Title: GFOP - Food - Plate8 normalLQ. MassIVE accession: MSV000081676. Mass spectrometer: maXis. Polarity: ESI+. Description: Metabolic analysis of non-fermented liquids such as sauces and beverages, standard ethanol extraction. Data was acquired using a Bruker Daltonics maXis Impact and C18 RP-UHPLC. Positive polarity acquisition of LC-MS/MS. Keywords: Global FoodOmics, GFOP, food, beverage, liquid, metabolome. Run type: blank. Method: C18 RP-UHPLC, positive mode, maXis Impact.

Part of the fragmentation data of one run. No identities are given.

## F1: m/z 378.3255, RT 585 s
# m/e	abundance
86.0971	7
124.9995	19
184.0730	100
236.2372	67
237.2424	9
250.2514	5

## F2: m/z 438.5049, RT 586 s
# m/e	abundance
184.0728	23
438.5015	100

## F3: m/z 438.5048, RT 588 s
# m/e	abundance
184.0723	29
438.5023	100

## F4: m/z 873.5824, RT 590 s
# m/e	abundance
184.0736	14
265.9868	6
266.9946	19
283.9986	100
285.0000	22
310.0156	6
572.5760	12
573.5838	7
575.5120	7
590.5875	17
591.5009	7
591.5925	9
603.5332	7
627.3600	6
837.5594	6
869.7255	26
870.7261	32
871.7359	49

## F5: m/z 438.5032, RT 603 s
# m/e	abundance
184.0734	13
186.2229	2
438.5038	100

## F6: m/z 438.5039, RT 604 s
# m/e	abundance
184.0728	11
186.2182	3
438.5040	100

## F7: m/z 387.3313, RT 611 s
# m/e	abundance
86.0965	4
124.9987	13
184.0732	100
185.0774	6
236.2376	68
237.2418	14
250.2534	5
354.3729	6

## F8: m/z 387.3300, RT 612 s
# m/e	abundance
86.0973	7
124.9987	11
184.0731	100
185.0776	5
236.2364	58
237.2407	8
250.2544	5

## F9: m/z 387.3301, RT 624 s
# m/e	abundance
86.0978	5
124.9981	4
184.0739	100
185.0757	5
236.2370	43
237.2421	12

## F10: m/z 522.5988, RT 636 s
# m/e	abundance
522.5044	6
522.5983	100

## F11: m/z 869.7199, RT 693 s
# m/e	abundance
319.2232	6
321.2397	8
549.4894	4
576.5221	2
577.5162	5
590.4833	3
591.5014	3
592.5165	2
603.5261	2
613.4850	6
614.4778	4
869.7236	100

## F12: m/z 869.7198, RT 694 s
# m/e	abundance
319.2230	5
321.2407	5
552.5009	2
577.5083	2
585.4517	3
587.4752	2
591.4955	3
604.5325	2
613.4855	3
869.7222	100

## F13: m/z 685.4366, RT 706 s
# m/e	abundance
685.4374	100

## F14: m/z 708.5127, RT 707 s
# m/e	abundance
439.2010	10
440.2113	5
495.2670	63
496.2708	24
497.2710	4
551.3289	90
552.3313	24
553.3314	4
607.3918	100
608.3944	49
609.3958	5
663.4559	82
664.4569	41
665.4622	11

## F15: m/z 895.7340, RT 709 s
# m/e	abundance
121.1022	2
319.2247	12
320.2283	4
577.5179	3
613.4843	4
614.4897	5
639.4854	5
895.7383	100

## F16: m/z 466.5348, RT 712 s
# m/e	abundance
242.2818	5
466.5354	100

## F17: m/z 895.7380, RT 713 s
# m/e	abundance
319.2263	13
577.5331	2
613.4821	8
639.4885	5
640.5059	4
895.7365	100

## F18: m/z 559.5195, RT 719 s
# m/e	abundance
557.4370	6
559.5182	100

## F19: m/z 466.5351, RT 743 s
# m/e	abundance
466.5351	100

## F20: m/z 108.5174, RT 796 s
# m/e	abundance
57.9372	54
72.9385	37
87.0044	23
88.0055	30
90.9482	47
92.9469	13
96.0096	37
97.0089	65
99.9236	11
99.9472	100
100.9428	15
101.9465	19
102.9536	17
106.0173	14

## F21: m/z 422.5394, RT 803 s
# m/e	abundance
130.9998	100
149.0107	96
167.0229	83
297.4889	43
299.4879	20
317.4983	28
327.4956	24
337.4949	23
376.5088	24

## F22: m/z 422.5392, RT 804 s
# m/e	abundance
98.9756	26
112.9888	24
131.0003	100
149.0129	96
167.0232	66
257.0335	20
331.9555	23
377.0287	20
